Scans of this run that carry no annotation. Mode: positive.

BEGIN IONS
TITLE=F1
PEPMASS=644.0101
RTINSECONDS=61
644.0148 999
602.0277 324
538.0121 194
556.4875 117
331.9485 107
288.9892 104
563.0250 90
269.9405 87
270.9150 71
602.1000 70
603.0433 62
310.6924 59
204.9752 58
500.6971 57
639.9668 57
254.9388 54
579.9542 54
621.9680 54
END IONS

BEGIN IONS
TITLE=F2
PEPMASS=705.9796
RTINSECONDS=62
644.0112 999
602.0194 400
705.9865 372
645.0049 160
352.0207 87
665.9918 86
538.0241 75
685.9612 69
698.6945 69
646.0425 64
657.9948 62
519.0081 60
265.9477 57
520.6442 54
478.8095 52
529.9374 51
659.9852 51
595.9546 49
END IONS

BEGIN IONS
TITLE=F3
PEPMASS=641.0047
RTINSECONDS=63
602.0181 999
518.0190 159
319.9737 136
601.9708 122
538.0231 121
475.9378 113
603.0189 113
581.9975 110
308.9197 103
224.9331 78
622.0325 72
584.0187 71
542.0052 61
280.9733 56
617.9584 52
END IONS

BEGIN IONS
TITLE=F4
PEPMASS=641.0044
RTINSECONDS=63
602.0206 999
603.0267 168
290.9848 130
538.5641 128
630.9975 118
309.9435 91
620.9998 85
458.8745 82
410.8619 77
460.9783 74
438.9874 73
578.9290 73
540.9961 66
540.0013 65
327.1468 57
549.9868 56
621.9987 54
637.9616 46
END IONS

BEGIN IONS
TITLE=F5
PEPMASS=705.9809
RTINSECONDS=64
644.0066 999
705.9724 915
602.0194 519
645.0052 265
582.0141 238
622.0215 176
540.0029 147
665.9657 137
514.6204 134
510.8566 132
442.7978 122
597.9625 112
639.9883 101
603.0062 95
522.0098 91
685.9562 91
703.9924 91
562.0181 86
END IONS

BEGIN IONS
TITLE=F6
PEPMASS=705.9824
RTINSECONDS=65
705.9769 999
602.0175 452
644.0082 285
645.0107 199
518.0034 121
617.9855 93
514.7773 92
686.1370 83
571.8140 81
677.9816 80
455.9710 74
435.9703 68
473.9430 67
603.0356 67
660.9470 67
667.9677 63
666.6396 62
562.0071 59
END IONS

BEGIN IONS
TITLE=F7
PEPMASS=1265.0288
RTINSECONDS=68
644.0093 999
645.0139 280
643.9446 125
901.3666 74
612.5286 61
641.8046 56
1108.2433 52
619.0222 44
1182.6080 44
1032.5225 43
944.3991 41
END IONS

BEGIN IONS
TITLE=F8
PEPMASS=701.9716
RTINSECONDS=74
644.0057 999
602.0303 212
173.0242 163
188.9188 121
542.8174 118
582.0173 116
570.0452 110
513.7582 108
617.9836 98
581.9648 93
472.6525 91
380.8681 69
359.0260 66
451.8535 62
607.8420 51
END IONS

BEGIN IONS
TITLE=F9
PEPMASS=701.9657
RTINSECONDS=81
644.0084 999
602.0378 251
602.0100 220
539.9944 195
133.9722 182
506.0005 156
544.4227 147
288.9314 122
562.0458 102
393.9588 97
510.0550 89
END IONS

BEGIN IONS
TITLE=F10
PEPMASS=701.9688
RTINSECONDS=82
644.0177 999
602.0242 329
582.0059 281
685.9896 182
208.9634 138
151.9783 134
622.0336 130
376.8923 118
603.9178 110
579.6945 106
539.9991 99
657.9809 95
665.9851 92
372.8659 90
643.9464 89
644.8611 81
306.9242 79
503.8413 79
END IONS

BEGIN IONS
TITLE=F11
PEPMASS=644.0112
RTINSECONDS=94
602.0312 999
644.0184 762
603.0294 460
582.0237 209
339.0190 195
599.9565 172
617.9507 161
256.8731 145
394.9302 143
538.0126 129
481.0815 125
639.9768 125
455.9929 121
518.0049 101
639.8769 93
435.9818 90
521.9916 88
598.9504 88
END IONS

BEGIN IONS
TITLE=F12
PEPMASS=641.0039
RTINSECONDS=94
602.0289 999
640.9976 246
603.0543 131
582.0288 91
320.9939 71
473.8594 71
349.9479 57
194.8797 55
631.0047 55
414.9978 52
199.0654 51
517.9902 51
603.0187 48
420.8263 44
632.4986 44
433.9833 42
603.5753 42
357.8748 41
END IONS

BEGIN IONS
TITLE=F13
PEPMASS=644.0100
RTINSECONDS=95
644.0151 999
602.0233 495
455.9948 146
639.9695 129
603.0123 105
624.0156 100
398.7604 94
442.7012 90
622.9421 80
454.0026 76
473.2155 74
565.9790 70
449.9438 69
413.9814 68
538.0035 68
498.0061 67
414.9711 64
538.0380 60
END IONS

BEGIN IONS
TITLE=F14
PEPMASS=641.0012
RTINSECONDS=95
602.0215 999
640.9982 256
603.0512 145
289.9755 125
542.1041 107
602.1034 105
638.9680 88
412.3376 74
309.9950 70
435.9813 70
462.8148 70
598.1520 66
430.0949 58
396.9662 57
617.9579 56
541.0292 55
454.9641 51
457.0190 51
END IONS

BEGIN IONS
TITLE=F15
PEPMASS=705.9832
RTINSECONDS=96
644.0098 999
705.9841 792
602.0325 369
666.9971 117
555.1284 103
645.0142 99
248.0012 98
342.9149 92
603.0332 85
599.2614 81
452.6978 78
540.0093 77
622.0125 66
567.9683 65
471.9390 62
304.8798 61
552.7450 56
582.0344 55
END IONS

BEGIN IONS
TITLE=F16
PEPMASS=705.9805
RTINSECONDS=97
705.9820 999
644.0098 733
602.0185 338
582.0169 243
685.9988 223
645.0145 162
686.9688 159
455.0034 153
588.2208 151
300.9066 149
603.0308 148
665.9084 144
562.6127 121
562.0115 116
573.9677 112
602.0607 110
508.7548 108
604.0139 105
END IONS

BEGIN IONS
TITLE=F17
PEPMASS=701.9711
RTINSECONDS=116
644.0127 999
602.0145 289
644.9922 197
459.1794 186
376.6959 141
603.0380 113
601.9426 110
347.0360 99
645.0280 97
644.0883 91
606.4933 87
686.0682 86
622.0066 82
643.9526 74
625.9943 53
685.9769 52
509.3805 42
END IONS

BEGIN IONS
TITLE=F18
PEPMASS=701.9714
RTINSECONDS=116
644.0148 999
602.0315 545
645.0246 157
643.9478 115
516.8657 101
543.3132 92
678.9314 88
622.0368 84
555.8549 83
665.9889 73
695.9624 69
686.0426 65
581.9783 55
500.7603 53
413.2276 51
646.2188 44
518.8142 41
END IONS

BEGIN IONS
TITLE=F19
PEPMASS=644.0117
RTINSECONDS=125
602.0157 999
644.0057 832
582.0136 254
641.0006 148
167.9711 116
455.9977 109
603.0440 107
261.9174 101
518.0355 96
639.9745 94
394.9566 83
604.0267 82
535.9300 81
540.0152 80
214.9949 77
477.9814 76
619.9544 76
620.9705 74
END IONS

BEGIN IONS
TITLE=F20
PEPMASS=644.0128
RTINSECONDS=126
644.0114 999
602.0315 612
538.0138 231
582.0231 225
641.0027 185
268.9241 130
518.0065 130
346.1575 122
583.0080 105
374.9313 101
249.9182 93
308.9312 89
603.0231 86
228.9065 82
269.9531 80
333.8641 73
398.9626 69
455.9918 68
END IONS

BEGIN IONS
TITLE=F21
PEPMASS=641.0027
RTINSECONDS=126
602.0290 999
641.0019 150
311.9560 113
348.0076 110
603.0300 109
338.9977 104
532.8997 100
322.9498 97
603.2286 97
404.7071 96
442.7428 93
357.2014 88
618.0084 87
562.0264 84
470.4492 80
582.0209 77
601.9598 73
416.6890 68
END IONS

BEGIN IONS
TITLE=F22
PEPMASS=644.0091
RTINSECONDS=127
644.0080 999
602.0217 732
603.0196 456
603.0915 177
123.9966 161
332.9908 160
329.9678 153
582.0173 143
501.9778 140
641.0073 132
562.0045 130
604.0412 127
461.8134 118
600.9686 114
605.0103 113
537.9998 103
238.8907 92
621.9921 92
END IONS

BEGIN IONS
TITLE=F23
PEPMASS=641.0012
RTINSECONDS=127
602.0211 999
603.0232 233
601.9547 168
353.1404 138
604.0035 125
553.9697 121
244.8937 110
378.9240 106
562.0150 102
477.9711 95
525.0022 87
306.9988 76
543.3696 76
540.9935 73
608.6082 66
518.0068 64
623.0363 62
603.6462 53
END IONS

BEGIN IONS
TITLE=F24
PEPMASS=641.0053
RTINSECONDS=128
602.0294 999
641.0042 589
603.0176 361
538.0117 225
289.9937 194
125.9952 158
408.9167 147
617.9905 145
518.0192 140
562.0262 140
519.9988 134
542.0073 118
227.9142 116
540.0139 114
556.4368 114
598.0027 114
351.9734 111
482.8680 109
END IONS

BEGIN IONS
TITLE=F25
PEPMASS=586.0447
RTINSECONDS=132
558.0103 999
270.9804 181
559.0261 176
412.0017 158
393.9709 154
480.1299 150
557.9472 147
413.9776 136
329.9560 130
310.9292 129
475.9885 129
349.9657 127
351.9530 123
244.9556 98
357.1808 98
557.9071 98
415.1617 92
295.8319 91
END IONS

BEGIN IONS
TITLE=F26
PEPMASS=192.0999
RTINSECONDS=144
192.0989 999
150.0914 460
149.0809 194
134.0555 168
108.0764 88
174.0893 80
107.0466 71
107.0765 44
151.0962 44
106.0669 43
105.0607 41
146.0514 35
154.9653 31
120.0799 30
182.0661 28
133.0674 25
181.0797 24
END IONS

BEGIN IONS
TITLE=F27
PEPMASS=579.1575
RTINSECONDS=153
301.0804 999
302.0687 192
486.9423 147
239.0395 123
520.9182 118
307.9623 115
145.0320 113
179.0027 113
321.0479 92
411.0044 92
377.0020 82
305.0315 67
313.2074 60
456.1775 58
208.0103 55
END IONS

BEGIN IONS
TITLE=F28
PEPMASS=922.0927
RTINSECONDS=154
301.0699 999
302.0794 163
303.0692 116
644.0256 86
468.4312 61
858.0296 55
679.0410 52
302.0404 50
588.9828 50
323.0594 48
297.0533 43
635.0459 43
309.1700 40
END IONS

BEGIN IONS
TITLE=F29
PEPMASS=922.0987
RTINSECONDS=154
301.0715 999
302.0744 244
303.0623 115
336.0668 73
431.4515 65
524.1149 63
711.8937 53
227.0263 46
687.4615 45
548.5981 44
323.0542 40
END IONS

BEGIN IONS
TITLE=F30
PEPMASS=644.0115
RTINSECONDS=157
644.0065 999
602.0186 798
603.0988 263
639.9649 261
582.0079 216
393.9822 188
540.0062 171
349.8569 150
435.9931 129
602.0737 127
562.0037 121
567.9029 109
601.9302 109
640.9882 101
521.9966 97
455.9997 93
477.9738 92
330.9541 89
END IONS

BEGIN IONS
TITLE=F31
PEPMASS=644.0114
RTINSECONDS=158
602.0170 999
644.0078 717
517.9971 182
639.9708 160
541.0070 137
538.0122 132
582.0226 117
439.9688 108
603.0463 105
637.9867 103
249.9879 99
474.8533 92
267.9743 84
540.0143 83
470.8440 81
263.9786 80
641.0013 76
509.7193 72
END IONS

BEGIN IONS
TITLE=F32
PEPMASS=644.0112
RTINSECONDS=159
644.0112 999
602.0275 926
332.9219 273
603.0303 219
281.0965 183
540.0055 176
518.0381 155
562.0138 154
211.8997 128
253.0145 120
541.9858 120
622.0046 114
466.9653 105
600.9827 102
99.0071 100
475.7206 98
203.0990 96
544.0549 95
END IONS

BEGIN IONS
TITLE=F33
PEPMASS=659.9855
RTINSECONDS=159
602.0315 999
582.0125 276
659.9901 226
637.9686 206
390.1143 178
602.8781 162
657.9953 132
352.9390 128
457.9798 110
599.9550 106
614.0474 100
562.0029 90
601.9063 90
623.1328 90
337.1380 76
604.0214 74
582.2081 72
537.9963 70
END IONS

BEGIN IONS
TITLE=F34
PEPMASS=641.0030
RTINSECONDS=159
602.0221 999
641.0023 203
603.0239 194
604.0269 102
582.0208 94
415.8814 74
217.0570 74
617.9816 66
622.0306 65
493.0477 62
501.9912 55
356.1122 53
436.9809 50
280.8417 47
495.9901 47
503.8749 45
386.0338 44
500.7736 43
END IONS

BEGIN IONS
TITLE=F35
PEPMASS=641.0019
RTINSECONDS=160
602.0247 999
641.0052 392
540.0052 170
603.0228 150
263.0367 104
455.9792 99
583.1207 97
582.0189 89
320.9979 87
561.9540 82
489.0854 76
474.3218 71
474.4746 65
601.9357 65
587.8354 64
534.7780 60
509.1729 57
281.0124 55
END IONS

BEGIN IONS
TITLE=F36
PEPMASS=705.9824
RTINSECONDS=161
644.0073 999
602.0226 407
705.9839 389
603.0151 213
582.0081 176
685.9666 169
187.0054 165
492.9365 137
454.9359 118
697.9935 99
529.8837 96
653.9875 96
539.9581 93
645.0173 85
633.9585 77
378.7384 76
583.0248 65
601.3837 63
END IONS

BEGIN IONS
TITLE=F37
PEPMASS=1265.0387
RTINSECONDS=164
644.0120 999
645.0065 251
1152.4044 104
547.0876 102
644.1046 101
596.6750 98
480.1360 93
580.8822 92
189.0826 89
563.8458 89
622.0198 89
404.8436 88
612.7252 88
610.1531 85
862.6489 85
713.9658 80
1196.7504 76
997.4765 73
END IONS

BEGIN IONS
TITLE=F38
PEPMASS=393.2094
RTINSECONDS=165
393.2049 999
373.9593 154
300.9777 153
192.8669 146
319.1832 130
307.1352 110
211.0361 101
312.9919 98
149.0268 96
210.8477 96
268.1709 93
290.9688 89
303.1226 89
313.9032 86
325.2049 72
289.9308 58
END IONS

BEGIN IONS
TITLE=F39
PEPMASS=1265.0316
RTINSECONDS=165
644.0065 999
643.8992 137
176.0621 107
645.0191 104
646.0085 97
644.9933 87
361.0100 85
646.0432 83
596.7666 80
756.4250 67
611.8790 64
297.1276 60
861.8376 55
644.9233 54
1104.6726 54
1040.5881 50
515.5104 47
388.7341 44
END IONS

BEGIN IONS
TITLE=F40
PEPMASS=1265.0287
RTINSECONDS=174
644.0133 999
645.0238 145
819.3950 105
411.1731 96
175.0294 77
1072.3827 71
794.7603 64
942.9154 62
711.8201 53
622.0373 48
836.9341 48
341.1696 46
646.0317 46
1126.8018 45
610.9305 43
1092.6831 42
END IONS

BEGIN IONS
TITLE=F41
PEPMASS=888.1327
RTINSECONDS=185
644.0119 999
267.1082 514
268.1112 160
202.8940 132
525.5187 101
645.0179 100
760.7351 93
384.7736 90
762.0088 87
551.8517 81
556.2211 79
262.8534 76
558.7736 76
625.1270 73
645.0826 68
403.0602 65
696.7941 62
616.1607 61
END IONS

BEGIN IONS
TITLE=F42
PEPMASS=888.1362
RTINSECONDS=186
644.0145 999
267.1117 392
645.0045 178
643.9264 118
268.1146 112
489.0134 111
629.8317 89
693.9509 83
460.1711 73
846.9045 70
750.9178 69
524.9084 67
710.4551 62
716.4092 57
428.9870 56
795.1856 56
644.4880 51
623.0854 50
END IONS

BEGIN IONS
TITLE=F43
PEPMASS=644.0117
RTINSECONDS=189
602.0214 999
644.0161 663
603.0259 303
582.0182 283
287.9423 201
562.0211 184
639.9733 151
140.0070 120
637.9761 101
540.0117 92
518.0126 88
520.0063 85
447.7858 84
479.9865 81
456.9874 80
462.9473 80
601.9771 80
316.0937 79
END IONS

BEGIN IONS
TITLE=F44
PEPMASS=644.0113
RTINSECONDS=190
602.0204 999
644.0056 642
641.0074 186
538.0086 178
517.9933 165
602.1022 165
120.9970 152
225.9535 135
328.9925 121
267.9430 120
288.9781 117
332.9030 112
594.2953 112
599.9514 110
385.0652 105
640.9413 100
312.9496 97
412.9808 97
END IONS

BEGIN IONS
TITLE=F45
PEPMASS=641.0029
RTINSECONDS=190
602.0211 999
640.9942 194
603.0244 146
582.0234 105
522.0206 75
538.0043 62
132.1012 56
492.7423 55
415.0124 54
254.9891 53
540.0021 50
599.8693 49
608.1869 49
300.9838 48
605.0322 47
455.9993 43
494.3427 43
426.1018 41
END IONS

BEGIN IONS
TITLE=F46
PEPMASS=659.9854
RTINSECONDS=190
602.0251 999
659.9828 128
537.9262 121
518.0079 118
637.9344 107
514.2822 105
602.0851 99
353.1971 96
363.8892 96
568.7958 94
481.0645 91
559.2846 88
581.0657 84
521.0077 81
582.0214 80
599.9625 76
517.9650 72
604.0102 72
END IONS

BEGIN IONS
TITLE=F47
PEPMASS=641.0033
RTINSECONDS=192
602.0279 999
640.9983 486
603.0291 328
540.0059 159
519.9973 113
604.0312 82
316.9323 74
617.9944 73
582.0140 71
601.8655 68
622.0155 67
388.9583 66
455.9815 66
434.9557 63
581.9816 63
620.9784 63
310.0262 62
486.0747 62
END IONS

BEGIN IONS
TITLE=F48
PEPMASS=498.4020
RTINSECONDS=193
453.3468 999
209.1638 553
435.3308 518
336.2278 302
210.1455 249
182.1557 209
326.2809 208
454.3419 139
178.8866 129
211.1425 98
324.7642 93
351.8090 93
275.8911 80
436.9894 80
207.0999 75
343.3104 75
228.9746 74
453.2974 71
END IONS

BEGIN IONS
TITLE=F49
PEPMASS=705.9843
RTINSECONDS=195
644.0116 999
602.0180 437
705.9941 316
622.0200 233
132.0802 141
368.8716 133
583.0662 128
697.9863 127
392.9080 124
685.9496 112
267.1123 103
381.8977 101
177.0423 98
595.9631 97
686.9890 97
439.1283 94
611.9730 89
620.9622 89
END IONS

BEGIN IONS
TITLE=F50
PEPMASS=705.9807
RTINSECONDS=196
644.0141 999
705.9906 492
603.0311 393
602.0270 334
646.0061 221
683.9899 212
210.0588 190
601.9775 188
310.9943 160
534.6027 158
569.0244 153
659.9524 151
645.0159 149
346.1147 147
666.9913 139
644.6650 132
518.0038 119
337.1032 112
END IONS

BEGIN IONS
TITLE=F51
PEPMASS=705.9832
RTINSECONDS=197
644.0148 999
705.9788 657
602.0265 234
645.0168 218
685.9734 181
452.7575 147
593.9895 142
562.0102 133
558.8742 128
521.9536 126
604.1286 126
220.0532 117
573.9703 113
173.0508 110
389.0745 105
339.0122 99
533.1448 99
603.0120 94
END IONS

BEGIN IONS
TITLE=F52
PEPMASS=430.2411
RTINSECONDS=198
216.1218 999
159.0625 225
217.1247 158
123.1147 147
102.0895 92
430.2363 85
176.0881 67
243.1387 55
242.1360 46
115.0382 42
END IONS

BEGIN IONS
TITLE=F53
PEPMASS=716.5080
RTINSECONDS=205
602.0237 999
679.9903 355
640.9875 276
659.9767 206
698.0021 204
216.1195 162
677.9731 154
621.0395 141
393.9743 138
280.8517 132
442.9774 129
644.0278 124
406.9924 117
678.8157 114
680.2201 109
217.1182 108
298.2095 106
525.9503 106
END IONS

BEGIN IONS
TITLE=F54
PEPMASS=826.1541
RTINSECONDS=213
205.1294 999
206.1301 158
486.9000 143
755.9553 137
178.1197 127
204.8967 116
697.9761 112
207.1355 110
470.4325 110
645.0320 110
622.0452 109
583.0184 107
171.0451 104
705.9866 95
205.0987 91
703.6621 81
447.9063 78
576.8109 78
END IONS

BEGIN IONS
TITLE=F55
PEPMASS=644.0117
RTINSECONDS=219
644.0080 999
602.0194 818
540.0163 244
639.9716 173
603.0070 169
582.0174 166
518.0067 142
542.0021 138
371.9662 134
456.9758 130
270.9746 121
619.9578 121
313.0049 115
274.9348 113
288.9855 107
428.7234 107
477.9716 105
611.2639 103
END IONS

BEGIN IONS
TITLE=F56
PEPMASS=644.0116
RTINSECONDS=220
602.0222 999
644.0118 556
582.0111 178
455.9938 145
603.0110 110
310.9782 104
129.9585 78
232.9272 78
147.0366 75
218.8951 72
393.9343 69
581.9715 66
517.9986 56
600.0140 56
372.1200 54
625.8064 54
332.9369 52
518.9974 49
END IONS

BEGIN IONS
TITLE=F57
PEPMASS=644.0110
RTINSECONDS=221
644.0064 999
602.0294 657
603.0258 280
582.0274 225
538.0191 165
641.0246 165
641.9938 142
599.9446 139
477.9899 119
640.9195 118
300.9757 110
455.0475 110
393.9353 96
340.1548 92
493.0876 87
641.5151 85
167.9983 84
583.0297 83
END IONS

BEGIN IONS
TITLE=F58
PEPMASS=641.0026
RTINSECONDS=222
602.0252 999
518.0012 135
562.0274 97
601.9574 75
540.0048 61
409.8196 52
519.7400 52
582.0074 50
141.0487 48
534.9604 48
603.0145 46
373.9572 44
328.9940 43
518.7889 41
END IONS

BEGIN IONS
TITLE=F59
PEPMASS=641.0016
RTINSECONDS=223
602.0229 999
582.0122 234
603.0262 223
561.9949 115
478.0480 110
238.8949 110
602.2522 84
281.0006 82
540.0071 80
637.9708 77
520.0004 75
584.1276 71
270.8543 71
303.9002 70
617.9548 68
518.0050 66
470.9232 62
619.9324 62
END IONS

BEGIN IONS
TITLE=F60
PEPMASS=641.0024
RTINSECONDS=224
602.0240 999
603.0208 112
259.0191 110
601.9678 110
305.9252 93
394.7438 84
212.9721 78
477.8169 77
277.0094 76
427.0480 75
561.9959 72
582.0160 71
384.7451 70
489.9306 69
467.1234 68
395.9676 62
466.8032 62
461.9368 61
END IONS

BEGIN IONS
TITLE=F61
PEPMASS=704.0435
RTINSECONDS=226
644.0172 999
645.0130 264
602.0195 232
162.9135 208
586.0306 140
401.0088 130
613.9572 124
498.0107 122
490.2408 121
420.9697 117
517.9788 115
540.0018 108
429.1082 106
416.6733 99
622.0281 98
541.8418 96
636.2221 96
342.0177 94
END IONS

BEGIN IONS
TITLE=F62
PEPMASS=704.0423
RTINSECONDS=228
644.0089 999
602.0403 303
340.0138 168
229.1575 131
245.9032 128
553.9525 117
446.1818 112
610.2172 104
584.6616 101
178.9356 100
625.0264 90
601.9908 87
622.0265 87
477.9765 81
685.9694 81
698.0060 78
339.0180 75
431.0220 75
END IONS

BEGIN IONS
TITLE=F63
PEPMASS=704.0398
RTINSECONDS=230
644.0098 999
645.0295 171
644.1463 149
426.2223 135
602.0329 131
677.9885 129
373.2668 122
308.9425 117
622.0417 115
560.1007 113
659.9656 111
321.9682 108
510.6724 102
375.1765 99
484.7890 93
270.9303 90
497.2265 88
685.9810 86
END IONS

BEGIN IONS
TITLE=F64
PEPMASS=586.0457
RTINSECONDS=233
558.0176 999
362.8246 213
230.9385 166
393.9663 164
346.0379 162
203.0462 159
289.9353 159
332.9612 151
475.9870 146
583.2164 133
296.9542 122
539.1914 122
392.0282 117
311.9460 111
285.1605 108
377.0982 108
365.9419 102
413.9145 102
END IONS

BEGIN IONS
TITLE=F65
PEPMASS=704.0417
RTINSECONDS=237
644.0092 999
645.0062 373
398.9810 145
595.1710 137
410.1288 112
686.0043 108
517.1022 100
462.7588 96
465.0084 91
474.7432 88
232.9170 84
393.7550 81
336.9682 76
305.0165 72
387.9135 70
453.8794 67
648.2206 67
674.0650 65
END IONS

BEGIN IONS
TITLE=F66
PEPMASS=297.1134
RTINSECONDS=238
166.0614 999
145.0350 190
140.0506 163
97.9680 131
225.0760 103
249.1859 101
202.1055 85
230.0800 83
126.0615 75
159.0677 73
164.9808 73
245.1228 71
167.0713 70
272.0964 69
281.0496 65
281.1855 53
END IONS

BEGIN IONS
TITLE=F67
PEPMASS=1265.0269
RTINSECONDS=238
644.0083 999
645.0114 151
719.4276 130
645.0436 128
595.9262 110
579.1118 103
586.7080 93
807.9136 93
506.9022 91
585.6126 86
1169.0929 80
644.7053 77
606.6718 70
644.7688 70
325.1055 68
540.8731 67
647.9389 66
1066.8303 66
END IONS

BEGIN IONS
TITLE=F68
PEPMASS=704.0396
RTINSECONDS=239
644.0099 999
602.0063 192
448.8445 152
603.0209 146
425.8317 143
582.0333 130
525.2452 121
291.1083 116
622.9935 109
658.0172 109
283.2832 105
476.9948 105
454.8201 102
517.9950 98
580.8448 98
686.0083 94
513.9473 87
570.7174 87
END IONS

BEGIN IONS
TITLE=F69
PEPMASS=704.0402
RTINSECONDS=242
644.0113 999
602.0296 275
455.7504 125
582.0094 125
257.0689 123
645.0087 119
140.0004 117
643.8745 113
639.8997 100
450.8980 93
589.1105 92
595.8708 84
643.9070 81
413.1318 77
423.0327 77
410.9032 74
590.0516 74
599.9792 70
END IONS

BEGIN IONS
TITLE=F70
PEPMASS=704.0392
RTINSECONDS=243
644.0090 999
645.0068 245
253.0894 162
619.9595 144
300.0888 133
404.4323 129
548.6832 123
483.0375 119
603.0329 115
327.0635 112
619.2139 109
582.0059 107
415.1461 102
466.7895 99
332.1679 97
389.9450 94
508.5553 93
123.9529 88
END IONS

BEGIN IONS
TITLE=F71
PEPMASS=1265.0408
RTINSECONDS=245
644.0079 999
645.0085 280
1062.6226 143
598.0317 87
644.2673 80
1048.6769 74
822.0194 69
1059.8771 63
605.0901 58
268.1189 53
432.8950 51
763.5098 51
584.6878 50
590.6517 48
854.6645 48
470.0909 40
END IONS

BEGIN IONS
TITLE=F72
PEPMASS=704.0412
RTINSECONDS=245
644.0120 999
602.0319 148
323.0149 129
645.0294 108
585.1561 101
625.0080 91
643.9158 87
601.9928 86
458.9851 84
493.1135 84
511.0191 68
440.1423 65
622.0370 63
192.9397 62
232.8558 62
278.1470 58
624.0767 58
490.7813 56
END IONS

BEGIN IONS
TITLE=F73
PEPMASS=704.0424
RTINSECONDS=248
644.0100 999
602.0242 252
640.6608 118
645.0017 118
472.1667 105
617.9630 96
646.0293 95
390.1670 94
175.0845 90
229.0147 86
307.8821 77
281.9903 75
639.9838 71
505.2482 70
589.9096 70
543.3607 68
661.9948 65
480.7410 62
END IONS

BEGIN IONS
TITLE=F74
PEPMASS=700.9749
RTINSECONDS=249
643.9999 999
104.1041 182
495.0789 170
697.9427 165
173.0027 163
327.1191 161
648.4897 161
247.1303 145
645.0433 143
445.9720 125
639.0638 119
525.1855 115
509.1955 107
422.9353 105
176.9082 103
602.0275 97
695.9473 95
643.8926 87
END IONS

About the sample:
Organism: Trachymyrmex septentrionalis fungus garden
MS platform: maXis
Method: C18 UHPLC, maXis Q-TOF ESI
Material: fungus garden
Extract: DCM:MeOH 2:1
Data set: 20180213 NSF FGA metadata MassIVE
Repository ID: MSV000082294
